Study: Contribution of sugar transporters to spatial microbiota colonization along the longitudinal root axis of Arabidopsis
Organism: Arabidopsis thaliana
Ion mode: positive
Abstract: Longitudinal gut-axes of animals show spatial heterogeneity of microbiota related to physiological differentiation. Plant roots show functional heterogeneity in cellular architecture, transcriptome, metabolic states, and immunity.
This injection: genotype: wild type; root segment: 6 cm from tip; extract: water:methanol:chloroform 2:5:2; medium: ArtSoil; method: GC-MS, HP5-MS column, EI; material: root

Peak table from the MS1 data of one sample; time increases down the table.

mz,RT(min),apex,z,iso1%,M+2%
413.047,19.85,1.2e4,-,-,-
359.055,19.85,1.1e4,-,-,-
328.959,19.85,9.0e3,-,-,-
248.985,19.85,8.4e3,-,-,-
473.013,19.85,7.4e3,-,-,-
353.081,19.85,7.2e3,-,-,-
340.033,19.85,7.2e3,-,-,-
532.977,19.85,7.1e3,1,55,-
487.062,19.85,6.1e3,-,-,-
563.063,19.85,5.8e3,-,-,-
414.047,19.85,5.6e3,-,-,-
594.926,19.85,5.2e3,-,-,-
322.999,19.85,4.7e3,-,-,-
250.985,19.85,4.6e3,-,-,-
66.019,19.85,4.5e3,-,-,-
549.010,19.85,4.5e3,-,-,-
168.068,19.85,3.7e3,-,-,-
668.938,19.85,3.6e3,-,-,-
463.937,19.85,3.4e3,-,-,-
723.293,19.85,3.4e3,-,-,-
266.020,19.85,7.1e3,-,-,-
197.061,19.86,1.0e4,-,-,-
284.117,19.89,1.5e4,1,23,9
452.200,19.89,3.5e3,-,-,-
212.079,19.90,2.9e3,-,-,-
78.039,20.02,5.4e3,-,-,-
218.098,20.04,3.3e3,-,-,-
117.034,20.04,3.8e3,-,-,-
218.094,20.07,2.9e3,-,-,-
327.022,20.13,2.9e3,-,-,-
209.024,20.15,2.9e3,-,-,-
327.014,20.17,3.1e3,-,-,-
217.089,20.18,1.1e4,-,-,-
218.096,20.18,2.9e3,-,-,-
133.010,20.20,3.7e3,-,-,-
221.077,20.23,7.3e3,1,24,-
295.095,20.23,4.1e3,-,-,-
218.097,20.23,3.0e3,-,-,-
217.087,20.33,1.1e4,-,-,-
356.153,20.33,4.0e3,1,35,15
133.016,20.34,3.5e3,-,-,-
327.012,20.34,3.1e3,-,-,-
242.090,20.41,9.9e3,-,-,-
314.127,20.41,8.6e3,1,23,13
450.197,20.41,4.1e3,-,-,-
209.024,20.41,3.5e3,-,-,-
217.085,20.41,1.2e4,-,-,-
327.016,20.44,3.2e3,-,-,-
185.111,20.46,9.3e3,1,11,-
271.110,20.46,1.7e4,1,24,12
331.147,20.46,1.1e4,1,35,27
129.067,20.46,9.3e3,-,-,-
133.011,20.46,5.3e3,-,-,-
189.070,20.46,4.7e3,-,-,-
117.034,20.46,4.1e3,-,-,-
219.097,20.46,3.4e3,-,-,-
169.063,20.46,2.2e4,1,16,7
204.093,20.46,2.1e4,-,-,-
243.115,20.46,1.4e4,1,27,-
319.147,20.46,8.1e3,1,33,21
129.033,20.46,7.3e3,-,-,-
205.097,20.46,6.0e3,-,-,-
73.122,20.46,4.2e3,1,8,-
305.131,20.46,3.7e3,1,34,25
221.079,20.46,3.5e3,-,-,-
155.079,20.46,3.5e3,-,-,-
133.041,20.46,3.3e3,-,-,-
229.101,20.46,3.1e3,-,-,-
103.054,20.47,6.8e3,-,-,-
327.022,20.49,3.3e3,-,-,-
217.091,20.55,1.7e4,1,26,12
204.093,20.55,1.6e4,-,-,-
133.015,20.57,3.9e3,-,-,-
327.018,20.57,3.4e3,-,-,-
440.391,20.60,3.3e3,1,40,-
117.033,20.60,1.7e4,1,11,-
129.032,20.60,8.2e3,-,-,-
425.367,20.60,7.7e3,1,32,11
217.090,20.61,1.5e4,-,-,-
319.147,20.62,4.7e3,-,-,-
218.098,20.62,4.1e3,-,-,-
474.992,20.63,8.6e3,1,44,-
489.044,20.63,7.3e3,1,44,36
458.960,20.63,5.9e3,1,40,-
205.090,20.63,4.6e3,-,-,-
328.961,20.63,4.3e3,-,-,-
353.078,20.63,3.3e3,-,-,-
340.030,20.63,3.2e3,-,-,-
473.010,20.63,2.9e3,-,-,-
266.993,20.63,2.7e4,1,27,19
415.025,20.63,2.6e4,1,42,29
369.110,20.63,2.5e4,1,40,25
400.975,20.63,2.4e4,1,34,32
326.965,20.63,1.9e4,-,-,-
149.051,20.63,1.8e4,-,-,-
324.980,20.63,1.5e4,1,35,-
265.017,20.63,1.2e4,1,29,-
398.996,20.63,9.7e3,1,39,-
279.063,20.63,9.7e3,-,-,-
339.030,20.63,8.9e3,1,34,-
